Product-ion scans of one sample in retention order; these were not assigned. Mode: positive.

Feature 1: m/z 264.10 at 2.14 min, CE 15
VERY STRONG, 60-100%: 132.076 / 228.091 / 246.101
STRONG, 25-60%: 83.060 / 110.072 / 210.084
MEDIUM, 5-25%: 72.056 / 88.088 / 96.057 / 98.075 / 108.056 / 114.068 / 122.090 / 124.087 / 132.970 / 138.065 / 140.081 / 144.075 / 146.069 / 147.064 / 157.108 / 162.980 / 164.941 / 167.087 / 174.087 / 174.980 / 178.060 / 181.180 / 186.001 / 205.067 / 207.082 / 215.105 / 245.119 / 247.107 / 247.957 / 261.913

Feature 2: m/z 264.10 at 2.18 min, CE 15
VERY STRONG, 60-100%: 72.056 / 81.045 / 122.073 / 132.075 / 167.091 / 228.096 / 246.101
STRONG, 25-60%: 68.062 / 70.041 / 84.057 / 92.071 / 96.056 / 99.055 / 108.059 / 109.062 / 110.073 / 114.067 / 120.055 / 136.057 / 138.087 / 144.075 / 157.107 / 174.085 / 175.092 / 178.057 / 185.099 / 185.905 / 186.088 / 192.073 / 198.072 / 201.015 / 207.083 / 210.087 / 228.088 / 246.108 / 247.111

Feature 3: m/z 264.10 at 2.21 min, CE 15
VERY STRONG, 60-100%: 132.077 / 228.093
STRONG, 25-60%: 72.056 / 97.041 / 98.108 / 110.073 / 114.067 / 133.080 / 137.080 / 167.091 / 168.097 / 178.058 / 207.081 / 210.083 / 246.104
MEDIUM, 5-25%: 87.060 / 95.061 / 106.077 / 110.069 / 120.056 / 126.065 / 132.112 / 132.968 / 139.099 / 150.066 / 156.075 / 169.085 / 174.087 / 177.097 / 185.054 / 186.096 / 186.978 / 207.085 / 235.078 / 236.111 / 249.128

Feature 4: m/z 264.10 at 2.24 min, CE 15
VERY STRONG, 60-100%: 96.056 / 110.072 / 138.065 / 187.094 / 210.083 / 246.108
STRONG, 25-60%: 69.064 / 72.057 / 83.022 / 84.055 / 94.076 / 99.076 / 114.067 / 123.067 / 126.064 / 128.081 / 132.077 / 144.075 / 167.090 / 174.980 / 178.056 / 192.073 / 200.133 / 218.101 / 219.118 / 228.096 / 247.113
MEDIUM, 5-25%: 144.079 / 149.078 / 151.128 / 161.083 / 164.938 / 216.092 / 220.114 / 246.101 / 246.971

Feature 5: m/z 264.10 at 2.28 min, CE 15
VERY STRONG, 60-100%: 144.075 / 210.083
STRONG, 25-60%: 69.045 / 72.057 / 109.089 / 114.067 / 128.083 / 132.078 / 156.076 / 178.055 / 207.078 / 217.996 / 228.096 / 231.118 / 246.103
MEDIUM, 5-25%: 83.023 / 97.089 / 104.964 / 108.058 / 110.072 / 111.057 / 112.078 / 114.077 / 124.090 / 129.000 / 138.069 / 138.090 / 161.081 / 174.085 / 174.980 / 175.089 / 178.060 / 186.088 / 192.926 / 235.077 / 247.956

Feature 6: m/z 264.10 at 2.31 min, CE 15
VERY STRONG, 60-100%: 114.067 / 132.078 / 210.087 / 246.101 / 247.955
STRONG, 25-60%: 84.057 / 85.041 / 87.058 / 96.058 / 126.066 / 132.073 / 138.063 / 138.071 / 143.003 / 152.083 / 156.076 / 157.080 / 157.086 / 159.096 / 164.942 / 165.080 / 167.091 / 173.097 / 174.086 / 174.977 / 178.057 / 179.090 / 185.099 / 186.003 / 187.094 / 208.014 / 209.096 / 210.083 / 216.053 / 228.092 / 231.985

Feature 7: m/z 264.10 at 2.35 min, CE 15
VERY STRONG, 60-100%: 132.077 / 178.056 / 246.104
STRONG, 25-60%: 69.045 / 84.058 / 96.057 / 99.057 / 114.067 / 122.074 / 126.068 / 132.088 / 164.941 / 186.007 / 186.086 / 186.982 / 187.096 / 210.084 / 228.099
MEDIUM, 5-25%: 72.949 / 75.057 / 97.039 / 108.095 / 113.952 / 123.067 / 133.059 / 134.082 / 137.080 / 138.065 / 144.969 / 147.067 / 150.066 / 156.078 / 170.923 / 175.028 / 190.091 / 207.083

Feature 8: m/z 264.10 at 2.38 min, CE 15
VERY STRONG, 60-100%: 69.056 / 132.077 / 178.057 / 210.083 / 246.102 / 247.962
STRONG, 25-60%: 83.022 / 108.054 / 108.064 / 109.065 / 119.071 / 122.072 / 126.068 / 132.056 / 132.970 / 144.076 / 145.087 / 156.076 / 161.912 / 167.089 / 167.094 / 170.978 / 174.082 / 174.089 / 185.102 / 186.977 / 188.932 / 192.075 / 201.140 / 205.102 / 207.081 / 228.094 / 229.095 / 235.077 / 245.120 / 246.091

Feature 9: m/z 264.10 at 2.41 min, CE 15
VERY STRONG, 60-100%: 137.080 / 138.067 / 144.076
STRONG, 25-60%: 80.061 / 83.100 / 108.054 / 125.081 / 126.065 / 132.077 / 132.087 / 144.930 / 156.077 / 178.054 / 185.101 / 186.006 / 197.103 / 205.106 / 207.081 / 246.104
MEDIUM, 5-25%: 67.065 / 69.046 / 84.056 / 108.079 / 114.081 / 138.090 / 147.065 / 151.096 / 157.083 / 159.014 / 174.064 / 188.979 / 205.068 / 209.099 / 210.084 / 235.072 / 247.963

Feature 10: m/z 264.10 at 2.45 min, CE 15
VERY STRONG, 60-100%: 114.068 / 144.077 / 246.102
STRONG, 25-60%: 68.062 / 81.045 / 97.075 / 108.057 / 110.071 / 111.962 / 115.052 / 122.095 / 131.069 / 132.077 / 133.088 / 134.081 / 137.081 / 138.091 / 156.079 / 156.087 / 161.082 / 174.086 / 175.087 / 178.056 / 186.087 / 196.999 / 198.082 / 204.099 / 207.086 / 222.962 / 228.096 / 229.944 / 246.094 / 246.112 / 247.957
MEDIUM, 5-25%: 113.059 / 236.021

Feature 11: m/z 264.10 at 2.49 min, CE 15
VERY STRONG, 60-100%: 126.066 / 132.075 / 174.976
STRONG, 25-60%: 81.046 / 110.067 / 114.066 / 136.049 / 136.072 / 138.067 / 147.065 / 174.063 / 174.067 / 176.095 / 178.058 / 178.110 / 188.936 / 198.087 / 200.135 / 204.956 / 207.082 / 210.086 / 229.095 / 230.097 / 246.104 / 247.959
MEDIUM, 5-25%: 108.053 / 110.071 / 115.051 / 118.075 / 126.088 / 153.085 / 164.081 / 165.073 / 167.091 / 174.110 / 228.099

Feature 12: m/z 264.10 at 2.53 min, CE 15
VERY STRONG, 60-100%: 81.046 / 96.056 / 132.076 / 210.085
STRONG, 25-60%: 67.066 / 88.086 / 108.056 / 114.068 / 123.066 / 126.066 / 132.056 / 137.081 / 144.075 / 165.021 / 176.982 / 200.097 / 202.116 / 208.948 / 228.092 / 246.103 / 247.956 / 249.994
MEDIUM, 5-25%: 88.051 / 115.051 / 124.108 / 129.086 / 136.075 / 151.097 / 151.101 / 167.092 / 167.997 / 195.958 / 197.105 / 203.760 / 219.048 / 223.871

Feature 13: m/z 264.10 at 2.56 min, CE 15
VERY STRONG, 60-100%: 114.066 / 122.070 / 126.069 / 132.073 / 228.092 / 246.101
STRONG, 25-60%: 55.053 / 72.056 / 80.061 / 85.041 / 87.056 / 94.078 / 95.060 / 95.073 / 97.040 / 98.071 / 110.073 / 119.070 / 119.080 / 121.071 / 134.082 / 137.083 / 138.067 / 144.077 / 150.935 / 151.098 / 161.084 / 163.092 / 165.019 / 168.077 / 174.088 / 174.943 / 186.004 / 189.018 / 197.098 / 207.086

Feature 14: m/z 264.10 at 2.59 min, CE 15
VERY STRONG, 60-100%: 247.957
STRONG, 25-60%: 72.057 / 84.056 / 97.042 / 108.058 / 109.090 / 114.066 / 126.067 / 132.076 / 136.073 / 137.083 / 146.092 / 151.095 / 156.075 / 167.094 / 174.087 / 181.108 / 208.084 / 228.090 / 235.075 / 246.104 / 248.105
MEDIUM, 5-25%: 68.061 / 69.055 / 80.062 / 81.045 / 98.072 / 136.050 / 140.081 / 144.917 / 164.935 / 167.087 / 186.004 / 204.096 / 217.108 / 224.938

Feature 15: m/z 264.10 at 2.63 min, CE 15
VERY STRONG, 60-100%: 205.103 / 217.104 / 235.075 / 246.101
STRONG, 25-60%: 68.062 / 108.058 / 109.088 / 114.070 / 114.078 / 132.075 / 132.079 / 137.080 / 137.084 / 138.065 / 138.088 / 139.050 / 144.077 / 170.070 / 178.058 / 203.091 / 210.084 / 228.096 / 232.064 / 247.956
MEDIUM, 5-25%: 74.073 / 84.972 / 98.043 / 166.048 / 167.093 / 174.088 / 175.027 / 180.074 / 207.082 / 227.927 / 233.099 / 236.072

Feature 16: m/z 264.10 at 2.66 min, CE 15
VERY STRONG, 60-100%: 108.079 / 136.075 / 174.083 / 210.085 / 228.095 / 235.073 / 246.103
STRONG, 25-60%: 72.947 / 79.066 / 98.045 / 98.988 / 110.072 / 116.999 / 122.072 / 132.077 / 134.084 / 137.081 / 138.071 / 138.090 / 144.077 / 148.050 / 171.008 / 174.977 / 175.029 / 186.086 / 191.002 / 204.096 / 207.946 / 217.107 / 217.245 / 232.069 / 237.051 / 245.113 / 247.956 / 248.999 / 250.004

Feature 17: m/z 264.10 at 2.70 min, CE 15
VERY STRONG, 60-100%: 79.064 / 96.056 / 97.058 / 114.066 / 124.084 / 132.077 / 147.063 / 174.084 / 205.103 / 210.083 / 218.970 / 236.008 / 247.108 / 247.954
STRONG, 25-60%: 69.057 / 84.025 / 117.968 / 132.087 / 137.086 / 138.065 / 138.087 / 146.074 / 146.091 / 149.085 / 151.098 / 161.105 / 167.090 / 174.977 / 176.928 / 207.081 / 207.086 / 217.105 / 222.966 / 226.155 / 228.092 / 229.134

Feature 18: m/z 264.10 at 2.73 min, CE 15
VERY STRONG, 60-100%: 114.069 / 132.077
STRONG, 25-60%: 110.069 / 110.073 / 122.072 / 129.999 / 137.081 / 160.930 / 174.084 / 178.055 / 186.084 / 188.932 / 191.002 / 202.763 / 207.082 / 225.058 / 228.093 / 237.093 / 246.098 / 247.955 / 249.000 / 254.018
MEDIUM, 5-25%: 72.058 / 97.021 / 99.067 / 108.057 / 111.058 / 122.053 / 132.072 / 133.059 / 134.080 / 210.084 / 216.111 / 218.015 / 236.008 / 237.056

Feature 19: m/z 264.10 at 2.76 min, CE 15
VERY STRONG, 60-100%: 110.074 / 132.077 / 178.056
STRONG, 25-60%: 81.047 / 96.053 / 97.039 / 114.066 / 120.055 / 126.065 / 128.082 / 133.088 / 156.091 / 174.087 / 176.997 / 178.151 / 186.085 / 210.085 / 228.094 / 228.967 / 229.950 / 246.107
MEDIUM, 5-25%: 115.070 / 126.069 / 135.137 / 138.091 / 140.975 / 144.076 / 151.048 / 167.094 / 168.990 / 186.114 / 192.077 / 207.078 / 221.103 / 237.090 / 252.103

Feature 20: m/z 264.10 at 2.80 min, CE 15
VERY STRONG, 60-100%: 96.055 / 114.067 / 132.078 / 144.074 / 167.088 / 174.084 / 224.936 / 246.102
STRONG, 25-60%: 95.101 / 98.989 / 106.078 / 110.071 / 112.050 / 128.964 / 143.044 / 148.044 / 150.069 / 164.928 / 177.944 / 178.058 / 182.089 / 185.101 / 185.996 / 191.097 / 206.066 / 206.917 / 210.082 / 216.116 / 228.091 / 228.272 / 231.912 / 246.108 / 249.002 / 250.067 / 254.017 / 255.036

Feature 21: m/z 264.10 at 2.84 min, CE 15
VERY STRONG, 60-100%: 178.056
STRONG, 25-60%: 83.021 / 132.077 / 159.062 / 228.092 / 231.085
MEDIUM, 5-25%: 71.073 / 80.064 / 84.056 / 86.042 / 87.069 / 110.069 / 121.019 / 123.067 / 130.022 / 134.072 / 135.087 / 139.098 / 143.018 / 143.063 / 149.059 / 152.081 / 157.988 / 163.104 / 167.041 / 169.917 / 171.091 / 174.044 / 174.111 / 210.084 / 210.091 / 220.086 / 232.086 / 234.127 / 247.110 / 254.017

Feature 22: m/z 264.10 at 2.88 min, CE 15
VERY STRONG, 60-100%: 132.077 / 246.102
STRONG, 25-60%: 73.040 / 85.041 / 96.057 / 114.067 / 132.057 / 133.063 / 138.091 / 144.077 / 178.051 / 180.099 / 188.935 / 207.002 / 207.078 / 210.082 / 228.091 / 247.958
MEDIUM, 5-25%: 56.061 / 60.056 / 82.055 / 97.061 / 109.089 / 110.005 / 136.078 / 150.977 / 152.084 / 156.072 / 157.097 / 172.908 / 173.015 / 174.085 / 178.057 / 205.141 / 224.887 / 234.105

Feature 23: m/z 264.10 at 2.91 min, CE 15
VERY STRONG, 60-100%: 110.072 / 152.914 / 170.924 / 246.102
STRONG, 25-60%: 72.055 / 72.064 / 85.040 / 97.043 / 103.052 / 104.061 / 108.058 / 114.067 / 127.956 / 132.077 / 133.079 / 134.082 / 138.069 / 147.072 / 148.072 / 158.071 / 163.935 / 166.064 / 167.084 / 167.093 / 178.054 / 185.101 / 197.101 / 205.844 / 207.086 / 208.119 / 214.902 / 228.092 / 233.915 / 247.104 / 247.226 / 249.169

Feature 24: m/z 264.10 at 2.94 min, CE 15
VERY STRONG, 60-100%: 68.062 / 85.041 / 132.076 / 137.082 / 143.010 / 161.081 / 164.941 / 192.077 / 238.074 / 246.103 / 247.955
STRONG, 25-60%: 72.056 / 84.056 / 90.067 / 90.960 / 97.040 / 97.982 / 121.114 / 122.075 / 146.072 / 147.067 / 148.045 / 151.070 / 154.084 / 156.076 / 160.099 / 167.094 / 168.000 / 178.058 / 182.090 / 200.096 / 204.104 / 210.085 / 228.092 / 235.091 / 237.090

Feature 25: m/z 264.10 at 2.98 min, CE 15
VERY STRONG, 60-100%: 114.067 / 138.088 / 178.058 / 186.006 / 210.082
STRONG, 25-60%: 84.056 / 109.065 / 113.058 / 114.078 / 115.052 / 134.096 / 143.013 / 161.018 / 163.038 / 166.975 / 170.923 / 178.053 / 185.098 / 192.060 / 211.946 / 228.093 / 238.945 / 247.956 / 262.244
MEDIUM, 5-25%: 69.057 / 72.058 / 95.075 / 98.987 / 110.988 / 113.002 / 128.082 / 132.073 / 132.969 / 146.089 / 156.075 / 207.086

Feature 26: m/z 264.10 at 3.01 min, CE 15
VERY STRONG, 60-100%: 125.005 / 132.076 / 132.970 / 178.059 / 228.093 / 246.105 / 247.951
STRONG, 25-60%: 110.071 / 123.067 / 132.037 / 132.087 / 138.007 / 138.089 / 144.076 / 150.064 / 152.082 / 163.098 / 164.942 / 165.115 / 168.968 / 170.923 / 171.005 / 176.906 / 178.053 / 185.100 / 195.084 / 210.081 / 237.006 / 237.097
MEDIUM, 5-25%: 71.025 / 95.073 / 115.064 / 116.999 / 148.047 / 180.903 / 185.914

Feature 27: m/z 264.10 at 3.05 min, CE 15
VERY STRONG, 60-100%: 178.055
STRONG, 25-60%: 114.067 / 114.077 / 143.013
MEDIUM, 5-25%: 68.061 / 69.081 / 72.058 / 85.043 / 102.069 / 110.096 / 122.071 / 125.035 / 126.068 / 132.072 / 145.080 / 148.074 / 152.917 / 152.998 / 154.954 / 155.091 / 158.981 / 164.942 / 167.092 / 170.923 / 173.099 / 174.086 / 186.087 / 186.974 / 194.929 / 204.013 / 207.084 / 210.086 / 211.090 / 216.092 / 220.016 / 229.097

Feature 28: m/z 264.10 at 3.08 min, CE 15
VERY STRONG, 60-100%: 132.075 / 178.058
STRONG, 25-60%: 58.042 / 138.066 / 143.012 / 144.075 / 151.072 / 167.093 / 174.085
MEDIUM, 5-25%: 68.060 / 72.058 / 73.039 / 83.024 / 84.058 / 105.065 / 115.050 / 116.076 / 121.042 / 122.058 / 125.001 / 132.090 / 148.067 / 152.913 / 168.951 / 170.924 / 172.962 / 174.076 / 177.071 / 177.076 / 180.882 / 184.074 / 192.097 / 203.113 / 210.086 / 222.156 / 227.107

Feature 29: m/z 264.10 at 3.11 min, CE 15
VERY STRONG, 60-100%: 132.077 / 161.022 / 167.090 / 178.056
STRONG, 25-60%: 70.078 / 85.039 / 122.073 / 125.002 / 143.016 / 144.077 / 151.101 / 162.064 / 164.941 / 170.922 / 171.008 / 203.114 / 210.081 / 217.106 / 228.096 / 246.107 / 247.956
MEDIUM, 5-25%: 56.976 / 81.045 / 88.087 / 95.060 / 96.057 / 114.067 / 132.966 / 148.098 / 156.074 / 165.081 / 199.068 / 202.103 / 207.079 / 232.070 / 243.002

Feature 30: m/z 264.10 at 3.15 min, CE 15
VERY STRONG, 60-100%: 132.077 / 143.013 / 188.935 / 228.092 / 246.104
STRONG, 25-60%: 83.062 / 84.057 / 100.981 / 108.056 / 110.071 / 114.067 / 123.101 / 133.970 / 134.072 / 138.068 / 144.971 / 147.064 / 161.024 / 171.005 / 174.068 / 174.087 / 178.057 / 184.214 / 186.105 / 189.013 / 203.084 / 209.038 / 226.154 / 246.098
MEDIUM, 5-25%: 69.046 / 83.022 / 110.030 / 157.094 / 180.037 / 214.764 / 255.008

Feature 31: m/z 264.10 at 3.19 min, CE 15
VERY STRONG, 60-100%: 84.056 / 114.067 / 144.075 / 210.082 / 228.089
STRONG, 25-60%: 81.047 / 87.058 / 95.073 / 96.056 / 107.962 / 120.055 / 128.083 / 128.976 / 132.056 / 132.078 / 132.088 / 150.979 / 158.931 / 159.106 / 161.084 / 164.932 / 167.003 / 167.995 / 202.169 / 226.931 / 228.102 / 237.089
MEDIUM, 5-25%: 97.022 / 117.024 / 138.084 / 139.049 / 149.116 / 167.092 / 170.925 / 224.902 / 249.127

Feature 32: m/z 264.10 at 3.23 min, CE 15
VERY STRONG, 60-100%: 228.093 / 246.101
STRONG, 25-60%: 110.072 / 132.077 / 132.088 / 144.076 / 147.063 / 164.104 / 174.086 / 247.958
MEDIUM, 5-25%: 68.061 / 84.973 / 85.040 / 98.038 / 113.031 / 119.030 / 124.112 / 124.970 / 129.066 / 129.086 / 138.089 / 146.070 / 147.043 / 152.014 / 152.915 / 162.084 / 167.992 / 176.089 / 189.098 / 192.074 / 210.084 / 212.948 / 237.972 / 238.077 / 239.111 / 247.247

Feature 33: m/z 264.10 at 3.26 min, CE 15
VERY STRONG, 60-100%: 132.079
STRONG, 25-60%: 72.057 / 96.056 / 114.067 / 123.068 / 137.059 / 137.083 / 145.078 / 149.041 / 156.075 / 174.978 / 186.003 / 186.086 / 192.072 / 228.092 / 247.953
MEDIUM, 5-25%: 108.058 / 109.065 / 115.004 / 129.065 / 132.054 / 133.088 / 136.086 / 139.050 / 146.080 / 160.096 / 164.081 / 164.968 / 165.076 / 173.981 / 185.072 / 197.101 / 207.113 / 246.101 / 249.131 / 254.011

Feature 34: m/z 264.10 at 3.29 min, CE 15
VERY STRONG, 60-100%: 114.067 / 132.077
STRONG, 25-60%: 84.056 / 96.055 / 110.072 / 126.066 / 133.081 / 149.079 / 156.077 / 159.981 / 246.102
MEDIUM, 5-25%: 68.060 / 69.045 / 69.070 / 79.068 / 90.067 / 97.981 / 108.056 / 122.095 / 134.097 / 144.939 / 153.924 / 157.017 / 157.102 / 158.080 / 168.074 / 173.052 / 174.973 / 174.981 / 182.093 / 191.870 / 203.919 / 206.021 / 207.081 / 231.015 / 246.108

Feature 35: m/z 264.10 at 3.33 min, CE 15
VERY STRONG, 60-100%: 115.049 / 156.076 / 210.084 / 228.096 / 246.100
STRONG, 25-60%: 69.055 / 90.962 / 92.068 / 95.099 / 102.954 / 103.067 / 108.079 / 109.062 / 110.073 / 114.065 / 119.072 / 132.077 / 144.076 / 148.047 / 150.981 / 164.931 / 174.063 / 174.085 / 174.093 / 178.937 / 185.098 / 185.104 / 186.006 / 186.089 / 186.977 / 188.978 / 198.085 / 238.077 / 246.108 / 247.957 / 247.962

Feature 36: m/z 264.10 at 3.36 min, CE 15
VERY STRONG, 60-100%: 132.075 / 132.971 / 145.088 / 174.084 / 210.085
STRONG, 25-60%: 72.056 / 85.957 / 96.056 / 114.067 / 121.089 / 124.075 / 125.082 / 127.018 / 134.084 / 143.966 / 144.072 / 157.080 / 157.109 / 163.147 / 164.082 / 164.936 / 167.090 / 167.997 / 173.050 / 174.978 / 187.012 / 192.076 / 200.105 / 204.954 / 205.142 / 215.033 / 238.074 / 246.102 / 247.110 / 247.956 / 251.104

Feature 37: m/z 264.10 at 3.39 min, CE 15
VERY STRONG, 60-100%: 132.078 / 150.064 / 174.085 / 228.092 / 246.103
STRONG, 25-60%: 68.060 / 69.057 / 69.063 / 70.076 / 72.057 / 81.046 / 94.076 / 96.056 / 108.054 / 114.068 / 122.094 / 132.057 / 137.084 / 152.913 / 168.077 / 172.963 / 185.100 / 186.083 / 210.081 / 220.893 / 229.947 / 245.118 / 246.130
MEDIUM, 5-25%: 71.024 / 71.071 / 114.013 / 138.064 / 139.087 / 204.975 / 222.960 / 248.969

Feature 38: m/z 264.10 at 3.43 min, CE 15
VERY STRONG, 60-100%: 132.080 / 210.084
STRONG, 25-60%: 72.056 / 85.041 / 94.076 / 97.038 / 108.056 / 228.093 / 229.096 / 246.107 / 246.123 / 247.104
MEDIUM, 5-25%: 83.060 / 92.062 / 97.016 / 109.065 / 114.066 / 126.065 / 132.968 / 138.050 / 138.089 / 144.971 / 146.068 / 149.032 / 150.064 / 151.096 / 167.093 / 168.078 / 182.090 / 188.087 / 192.075 / 206.087 / 222.984 / 227.112 / 247.955 / 248.104

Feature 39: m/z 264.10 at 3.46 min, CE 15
VERY STRONG, 60-100%: 96.055 / 144.078 / 174.979
STRONG, 25-60%: 70.077 / 72.057 / 82.077 / 84.058 / 90.959 / 97.040 / 97.986 / 114.959 / 126.067 / 132.075 / 132.088 / 138.066 / 139.094 / 149.081 / 156.075 / 175.091 / 176.090 / 188.935 / 203.006 / 207.086 / 228.092 / 229.091 / 234.963 / 246.108 / 247.962
MEDIUM, 5-25%: 80.966 / 98.071 / 144.968 / 149.059 / 174.994 / 191.053 / 195.010 / 210.079

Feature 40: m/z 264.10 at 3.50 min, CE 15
VERY STRONG, 60-100%: 132.076 / 228.096
STRONG, 25-60%: 85.040 / 87.056 / 94.076 / 96.055 / 110.074 / 114.066 / 126.067 / 132.056 / 136.053 / 144.074 / 152.082 / 174.087 / 188.937 / 191.156 / 204.989 / 228.089 / 247.956
MEDIUM, 5-25%: 60.065 / 71.062 / 72.951 / 94.042 / 97.065 / 109.061 / 114.078 / 115.066 / 121.089 / 151.069 / 153.114 / 173.997 / 176.092 / 205.116 / 210.084 / 210.091 / 215.093

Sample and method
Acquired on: Waters SYNAPT G2-S
